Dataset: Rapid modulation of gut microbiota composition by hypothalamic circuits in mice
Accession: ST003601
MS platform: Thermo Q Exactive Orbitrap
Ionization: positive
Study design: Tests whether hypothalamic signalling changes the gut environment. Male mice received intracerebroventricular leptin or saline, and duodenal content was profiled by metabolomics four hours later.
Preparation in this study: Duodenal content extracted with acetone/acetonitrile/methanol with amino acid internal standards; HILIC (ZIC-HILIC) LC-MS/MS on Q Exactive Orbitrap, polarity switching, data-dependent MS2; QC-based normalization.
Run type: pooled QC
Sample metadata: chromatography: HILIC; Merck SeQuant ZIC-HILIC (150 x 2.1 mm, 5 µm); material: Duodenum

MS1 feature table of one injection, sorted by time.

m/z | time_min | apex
158.096 | 7.40 | 2.2e5
247.165 | 7.40 | 1.7e5
402.284 | 7.40 | 1.6e5
291.069 | 7.40 | 1.6e5
188.127 | 7.40 | 1.5e5
170.096 | 7.40 | 1.5e5
356.206 | 7.40 | 1.1e5
72.081 | 7.40 | 9.7e4
151.096 | 7.40 | 8.0e4
786.527 | 7.40 | 7.8e4
108.081 | 7.40 | 3.5e4
378.238 | 7.46 | 6.6e5
220.108 | 7.46 | 4.6e5
118.123 | 7.46 | 3.9e5
112.050 | 7.46 | 3.6e5
210.112 | 7.46 | 1.7e5
230.138 | 7.46 | 1.7e5
195.123 | 7.46 | 1.6e5
475.291 | 7.46 | 1.4e5
81.064 | 7.46 | 6.3e4
213.160 | 7.46 | 6.1e4
117.074 | 7.46 | 5.4e4
138.055 | 7.46 | 4.9e4
473.278 | 7.46 | 3.4e4
99.055 | 7.46 | 2.9e4
204.087 | 7.51 | 7.3e5
235.111 | 7.51 | 2.9e5
302.196 | 7.51 | 2.7e5
174.149 | 7.51 | 1.4e5
81.048 | 7.51 | 1.0e5
264.126 | 7.51 | 8.6e4
144.066 | 7.51 | 8.0e4
99.092 | 7.51 | 7.4e4
528.375 | 7.51 | 4.8e4
156.072 | 7.51 | 3.3e4
152.050 | 7.51 | 2.8e4
316.284 | 7.57 | 3.8e5
279.079 | 7.57 | 2.9e5
532.294 | 7.57 | 1.3e5
126.055 | 7.57 | 8.8e4
215.139 | 7.57 | 8.0e4
187.108 | 7.57 | 5.6e4
96.081 | 7.57 | 5.2e4
529.261 | 7.57 | 4.2e4
427.291 | 7.62 | 8.5e5
526.293 | 7.62 | 6.1e5
152.071 | 7.62 | 1.5e5
586.360 | 7.62 | 8.2e4
152.107 | 7.62 | 6.6e4
131.093 | 7.62 | 5.5e4
168.065 | 7.62 | 4.5e4
97.063 | 7.62 | 3.2e4
86.096 | 7.68 | 7.7e5
362.209 | 7.68 | 4.4e5
221.095 | 7.68 | 3.8e5
374.253 | 7.68 | 2.8e5
142.026 | 7.68 | 2.0e5
148.097 | 7.68 | 1.9e5
342.191 | 7.68 | 1.1e5
330.191 | 7.68 | 7.4e4
141.958 | 7.68 | 5.2e4
183.989 | 7.68 | 5.0e4
792.553 | 7.68 | 4.8e4
137.071 | 7.68 | 4.2e4
112.018 | 7.68 | 3.9e4
604.316 | 7.68 | 3.7e4
151.087 | 7.68 | 2.8e4
342.238 | 7.73 | 7.7e5
318.181 | 7.73 | 6.4e5
73.076 | 7.73 | 6.3e5
304.211 | 7.73 | 4.9e5
64.016 | 7.73 | 4.1e5
415.291 | 7.73 | 3.8e5
304.102 | 7.73 | 2.3e5
83.082 | 7.73 | 2.2e5
768.553 | 7.73 | 2.1e5
72.081 | 7.73 | 1.4e5
439.290 | 7.73 | 1.3e5
124.076 | 7.73 | 1.1e5
514.360 | 7.73 | 9.3e4
106.052 | 7.73 | 8.9e4
159.124 | 7.73 | 8.2e4
181.988 | 7.73 | 8.0e4
180.990 | 7.73 | 6.1e4
110.060 | 7.73 | 5.7e4
282.279 | 7.73 | 2.8e4
60.045 | 7.78 | 9.4e5
348.195 | 7.78 | 2.0e5
350.207 | 7.78 | 1.4e5
445.248 | 7.78 | 1.0e5
132.077 | 7.78 | 8.4e4
85.028 | 7.78 | 7.2e4
128.071 | 7.78 | 6.7e4
105.953 | 7.78 | 6.3e4
131.126 | 7.78 | 5.0e4
83.075 | 7.78 | 4.4e4
102.091 | 7.84 | 8.8e5
144.102 | 7.84 | 6.4e5
79.029 | 7.84 | 6.3e5
297.126 | 7.84 | 4.5e5
